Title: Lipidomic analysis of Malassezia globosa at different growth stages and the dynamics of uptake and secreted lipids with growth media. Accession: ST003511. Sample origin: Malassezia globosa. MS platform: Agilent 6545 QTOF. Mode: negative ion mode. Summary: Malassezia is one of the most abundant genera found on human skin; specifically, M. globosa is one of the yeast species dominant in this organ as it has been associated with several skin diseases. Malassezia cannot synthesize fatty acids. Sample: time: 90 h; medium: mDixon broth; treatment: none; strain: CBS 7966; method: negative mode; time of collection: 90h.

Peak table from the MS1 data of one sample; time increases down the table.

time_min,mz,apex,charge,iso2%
24.85,290.071,1.1e3,-,-
24.85,288.111,1.1e3,-,-
24.85,205.068,9.8e2,-,-
24.86,175.004,1.6e3,-,-
24.86,203.018,1.2e3,-,-
24.86,172.064,1.7e3,-,-
24.86,263.057,1.2e3,-,-
24.86,132.996,1.0e3,-,-
24.86,375.107,9.8e2,-,-
24.87,104.001,1.9e3,-,-
24.87,219.065,1.1e3,-,-
24.87,357.987,1.1e3,-,-
24.87,102.957,9.2e2,-,-
24.88,163.003,1.6e3,-,-
24.88,726.646,1.0e3,-,-
24.89,488.313,1.7e3,-,-
24.90,458.303,8.8e2,-,-
24.90,458.316,1.4e3,-,-
24.90,154.984,9.2e2,-,-
24.91,136.862,9.9e2,-,-
24.91,289.108,9.7e2,-,-
24.92,161.006,1.1e3,-,-
24.93,203.000,1.6e3,-,-
24.94,164.004,8.8e2,-,-
24.94,307.045,8.7e2,-,-
24.95,272.984,1.4e3,-,-
24.95,472.386,8.9e2,-,-
24.95,102.061,1.3e3,-,-
24.98,304.107,1.4e3,-,-
24.99,217.053,1.9e3,-,-
25.00,308.042,9.5e2,-,-
25.01,255.234,1.1e3,-,-
25.01,415.316,1.5e3,-,-
25.01,146.012,1.5e3,-,-
25.01,203.001,1.4e3,-,-
25.01,747.618,1.1e3,-,-
25.02,458.317,9.0e2,-,-
25.03,232.012,1.1e3,-,-
25.07,447.314,1.1e3,-,-
25.07,189.022,9.9e2,-,-
25.08,203.016,9.8e2,-,-
25.08,290.072,9.3e2,-,-
25.11,315.075,9.9e2,-,-
25.12,1036.993,1.0e3,-,-
25.13,102.005,1.5e3,-,-
25.13,172.830,1.1e3,-,-
25.13,219.065,1.0e3,-,-
25.13,271.988,9.6e2,-,-
25.13,216.054,1.3e3,-,-
25.13,488.314,8.7e2,-,-
25.14,298.048,9.4e2,-,-
25.15,154.974,1.1e3,-,-
25.15,161.006,9.1e2,-,-
25.16,260.008,1.0e3,-,-
25.16,176.005,1.0e3,-,-
25.17,339.328,9.4e2,-,-
25.17,136.863,1.1e3,-,-
25.18,1526.357,1.4e3,1,64
25.18,175.004,1.3e3,-,-
25.18,232.012,9.3e2,-,-
25.19,255.234,1.0e3,-,-
25.20,205.066,9.7e2,-,-
25.20,161.062,1.5e3,-,-
25.20,203.017,9.9e2,-,-
25.20,326.189,9.0e2,-,-
25.21,187.003,1.6e3,-,-
25.23,308.041,8.8e2,-,-
25.23,206.057,1.6e3,-,-
25.23,357.988,1.1e3,-,-
25.25,131.052,1.0e3,-,-
25.25,288.112,1.0e3,-,-
25.25,1954.985,8.6e2,-,-
25.27,444.355,9.3e2,-,-
25.30,161.006,9.3e2,-,-
25.32,307.045,9.6e2,-,-
25.32,417.323,8.7e2,-,-
25.33,261.005,9.8e2,-,-
25.34,173.061,1.7e3,-,-
25.34,444.355,9.2e2,-,-
25.35,292.055,1.3e3,-,-
25.36,134.894,1.5e3,-,-
25.36,294.182,8.8e2,-,-
25.37,165.001,1.3e3,-,-
25.38,415.319,8.8e2,-,-
25.39,177.001,1.4e3,-,-
25.39,246.065,9.5e2,-,-
25.41,357.988,9.8e2,-,-
25.41,315.077,9.4e2,-,-
25.44,129.000,2.0e3,-,-
25.45,154.974,8.9e2,-,-
25.46,292.055,9.8e2,-,-
25.47,170.833,9.3e2,-,-
25.47,165.001,1.3e3,-,-
25.48,982.989,1.6e3,-,-
25.48,308.042,8.7e2,-,-
25.49,218.993,1.0e3,-,-
25.51,102.957,1.4e3,-,-
25.52,255.233,9.6e2,-,-
25.53,1647.984,9.6e2,-,-
25.53,488.313,8.8e2,-,-
25.54,415.321,8.9e2,-,-
25.54,415.316,1.4e3,-,-
25.55,136.862,9.2e2,-,-
25.56,217.053,1.5e3,-,-
25.56,147.064,1.2e3,-,-
25.56,161.005,1.0e3,-,-
25.57,356.991,9.0e2,-,-
25.59,415.317,1.0e3,-,-
25.60,255.234,9.7e2,-,-
25.60,136.891,8.7e2,-,-
25.61,339.329,1.0e3,-,-
25.61,176.005,9.7e2,-,-
25.62,357.986,1.0e3,-,-
25.63,415.323,1.1e3,-,-
25.66,149.010,1.8e3,-,-
25.66,129.976,1.1e3,-,-
25.69,158.976,9.1e2,-,-
25.69,203.000,1.5e3,-,-
25.69,315.078,1.2e3,-,-
25.69,487.365,8.8e2,-,-
25.71,358.983,1.4e3,-,-
25.72,305.105,1.0e3,-,-
25.73,132.014,1.3e3,-,-
25.77,112.007,1.2e3,-,-
25.77,415.316,1.5e3,-,-
25.79,567.378,1.1e3,-,-
25.79,510.319,1.0e3,-,-
25.80,762.603,9.5e2,1,-
25.81,1176.780,9.2e2,-,-
25.82,180.973,1.3e3,-,-
25.82,202.999,9.6e2,-,-
25.82,139.007,1.6e3,-,-
25.84,488.311,1.2e3,-,-
25.86,154.974,1.1e3,-,-
25.86,393.175,8.9e2,-,-
25.89,128.001,1.6e3,-,-
25.89,261.004,9.2e2,-,-
25.90,177.002,1.6e3,-,-
25.90,119.052,1.1e3,-,-
25.91,217.053,1.1e3,-,-
25.92,225.026,8.8e2,-,-
25.94,174.007,8.7e2,-,-
25.94,305.103,8.7e2,-,-
25.95,415.313,1.5e3,-,-
25.95,113.000,9.1e2,-,-
25.96,113.989,1.0e3,-,-
25.97,415.319,1.0e3,-,-
25.97,264.056,1.3e3,-,-
25.98,169.833,9.2e2,-,-
25.99,458.318,1.1e3,-,-
25.99,593.133,9.2e2,-,-
25.99,448.316,9.1e2,-,-
25.99,415.312,1.6e3,-,-
26.00,206.056,1.0e3,-,-
26.00,113.004,1.0e3,-,-
26.00,265.148,8.7e2,-,-
26.00,201.056,9.1e2,-,-
26.00,216.055,8.7e2,-,-
26.01,202.999,1.1e3,-,-
26.02,129.004,1.3e3,-,-
26.03,233.009,1.3e3,-,-
26.03,444.322,1.0e3,-,-
26.04,186.007,1.2e3,-,-
26.04,220.052,9.3e2,-,-
26.05,459.314,1.1e3,-,-
26.08,289.058,1.2e3,-,-
26.08,104.954,9.4e2,-,-
26.09,131.999,8.9e2,-,-
26.12,384.936,1.3e3,-,-
26.12,131.052,1.1e3,-,-
26.13,217.055,1.4e3,-,-
26.13,762.602,1.2e3,-,-
26.14,187.003,1.5e3,-,-
26.16,709.647,9.8e2,-,-
26.16,339.328,9.6e2,-,-
26.18,305.104,1.0e3,-,-
26.20,113.002,1.5e3,-,-
26.22,202.999,8.6e2,-,-
26.22,487.366,1.4e3,-,-
26.23,241.059,1.0e3,-,-
26.23,154.973,9.0e2,-,-
26.24,225.026,8.8e2,-,-
26.25,414.311,1.1e3,-,-
26.27,114.005,1.6e3,-,-
26.28,149.009,1.8e3,-,-
26.28,415.313,1.5e3,-,-
26.29,415.320,1.3e3,-,-
26.29,202.999,1.0e3,-,-
26.32,457.300,1.9e3,-,-
26.33,242.176,1.5e3,-,-
26.33,132.014,1.2e3,-,-
26.33,166.042,1.0e3,-,-
26.33,357.986,9.2e2,-,-
26.34,104.021,1.8e3,-,-
26.35,415.319,1.6e3,-,-
26.35,129.003,1.1e3,-,-
26.35,251.055,9.3e2,-,-
26.37,128.999,1.8e3,-,-
26.37,113.003,1.5e3,-,-
26.38,217.054,1.2e3,-,-
